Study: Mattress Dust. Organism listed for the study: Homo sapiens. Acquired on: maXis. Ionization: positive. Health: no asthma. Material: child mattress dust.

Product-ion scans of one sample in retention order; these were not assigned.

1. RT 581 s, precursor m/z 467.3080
<MZ>377.2120 467.3080</MZ>
<int>7 100</int>

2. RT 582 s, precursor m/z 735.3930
<MZ>184.0729 615.4442 735.3922</MZ>
<int>4 3 100</int>

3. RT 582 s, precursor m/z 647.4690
<MZ>647.3375 647.4693</MZ>
<int>14 100</int>

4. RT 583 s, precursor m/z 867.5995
<MZ>867.4711 867.6003</MZ>
<int>7 100</int>

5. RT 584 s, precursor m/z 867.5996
<MZ>867.4733 867.6004</MZ>
<int>3 100</int>

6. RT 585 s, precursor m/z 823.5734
<MZ>823.4406 823.5740</MZ>
<int>5 100</int>

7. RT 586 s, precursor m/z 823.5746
<MZ>133.0844 823.5743</MZ>
<int>1 100</int>

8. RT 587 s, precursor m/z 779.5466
<MZ>779.4163 779.5475</MZ>
<int>2 100</int>

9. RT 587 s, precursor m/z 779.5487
<MZ>133.0862 184.0737 779.5491</MZ>
<int>1 1 100</int>

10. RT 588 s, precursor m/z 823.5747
<MZ>133.0852 823.5735</MZ>
<int>4 100</int>

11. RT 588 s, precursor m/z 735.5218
<MZ>133.0854 735.5231</MZ>
<int>2 100</int>

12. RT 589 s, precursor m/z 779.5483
<MZ>133.0872 779.5474</MZ>
<int>1 100</int>

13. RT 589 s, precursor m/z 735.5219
<MZ>735.3894 735.5233</MZ>
<int>1 100</int>

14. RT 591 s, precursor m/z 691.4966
<MZ>691.3754 691.4962</MZ>
<int>1 100</int>

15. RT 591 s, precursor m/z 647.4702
<MZ>177.1115 647.4704</MZ>
<int>4 100</int>

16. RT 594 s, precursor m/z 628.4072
<MZ>133.0852 144.0741 177.1116 283.2639 284.2680 628.4080</MZ>
<int>8 7 13 33 13 100</int>

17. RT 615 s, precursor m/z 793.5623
<MZ>793.5623</MZ>
<int>100</int>

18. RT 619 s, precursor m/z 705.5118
<MZ>184.0718 705.5114</MZ>
<int>2 100</int>

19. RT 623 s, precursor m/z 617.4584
<MZ>617.3299 617.4584</MZ>
<int>4 100</int>

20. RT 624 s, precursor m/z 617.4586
<MZ>617.4587</MZ>
<int>100</int>

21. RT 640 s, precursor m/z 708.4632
<MZ>144.0754 188.1012 221.1373 309.2826 708.4625</MZ>
<int>7 6 6 5 100</int>

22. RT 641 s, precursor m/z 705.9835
<MZ>133.0868 144.0761 166.0902 177.1138 188.1022 377.2119 703.4949</MZ>
<int>38 45 24 45 25 28 100</int>

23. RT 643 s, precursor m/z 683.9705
<MZ>133.0861 144.0760 166.0907 177.1121 283.2590 333.1852 377.2114 680.4399 681.4466</MZ>
<int>100 87 44 50 36 42 37 73 45</int>

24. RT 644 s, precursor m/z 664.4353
<MZ>133.0855 144.0759 166.0873 333.1868 377.2146 661.4768 664.4355</MZ>
<int>6 7 6 4 5 8 100</int>

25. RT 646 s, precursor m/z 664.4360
<MZ>661.4796 662.4775 664.4346</MZ>
<int>9 5 100</int>

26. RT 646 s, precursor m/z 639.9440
<MZ>133.0853 144.0771 177.1111 188.0985 221.1410 419.2220</MZ>
<int>83 99 100 44 48 48</int>

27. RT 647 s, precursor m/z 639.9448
<MZ>124.0855 133.0854 144.0755 188.1035 377.2164</MZ>
<int>49 100 64 68 84</int>

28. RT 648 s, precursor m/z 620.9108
<MZ>133.0855 377.2120 617.4415 620.9107</MZ>
<int>9 7 5 100</int>

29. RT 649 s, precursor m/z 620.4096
<MZ>133.0893 144.0777 177.1119 333.1885 377.2168 620.4092</MZ>
<int>4 9 5 3 4 100</int>

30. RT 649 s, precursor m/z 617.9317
<MZ>133.0851 144.0758 166.0894 177.1143 221.1358 421.2443 615.4448</MZ>
<int>51 26 23 44 20 26 100</int>
